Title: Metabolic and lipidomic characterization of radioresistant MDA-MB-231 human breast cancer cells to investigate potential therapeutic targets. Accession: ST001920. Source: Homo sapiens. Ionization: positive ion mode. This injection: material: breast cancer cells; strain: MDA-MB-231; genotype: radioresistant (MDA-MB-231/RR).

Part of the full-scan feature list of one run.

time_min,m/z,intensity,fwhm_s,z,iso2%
1.36,608.5,2.6e4,3,-,-
1.36,747.4,2.6e4,2,-,-
1.36,774.7,2.4e4,14,-,-
1.36,792.4,2.0e4,15,-,-
1.36,759.5,2.7e4,3,-,-
1.36,596.5,2.5e4,2,-,-
1.36,832.8,2.5e4,13,-,-
1.36,585.0,2.3e4,5,-,-
1.36,766.3,2.3e4,3,1,-
1.36,1026.6,2.1e4,1,-,-
1.36,578.2,2.7e4,6,-,-
1.36,823.1,2.3e4,11,-,-
1.36,777.0,2.3e4,8,1,-
1.36,782.2,2.0e4,1,-,-
1.36,594.4,3.1e4,3,-,-
1.36,772.5,2.9e4,7,-,-
1.36,985.4,2.6e4,8,-,-
1.36,575.8,2.3e4,3,-,-
1.36,704.4,2.3e4,4,-,-
1.36,748.5,2.2e4,9,-,-
1.36,750.4,2.0e4,2,-,-
1.36,796.3,1.9e4,3,-,-
1.36,829.1,1.8e4,1,1,-
1.36,780.4,1.8e4,10,-,-
1.37,706.7,2.3e4,1,1,-
1.37,752.4,2.1e4,4,-,-
1.37,591.0,2.1e4,12,-,-
1.37,745.4,1.9e4,3,-,-
1.37,640.2,1.8e4,4,-,-
1.37,532.5,2.4e4,1,-,-
1.37,718.5,2.3e4,6,-,-
1.37,735.4,2.1e4,5,-,-
1.37,639.0,1.9e4,3,-,-
1.37,522.5,2.5e4,16,-,-
1.37,1039.6,2.3e4,4,-,-
1.37,773.4,1.9e4,2,-,-
1.37,746.5,3.1e4,6,-,-
1.37,692.7,2.9e4,1,-,-
1.37,799.7,2.9e4,4,-,-
1.37,775.1,2.5e4,6,-,-
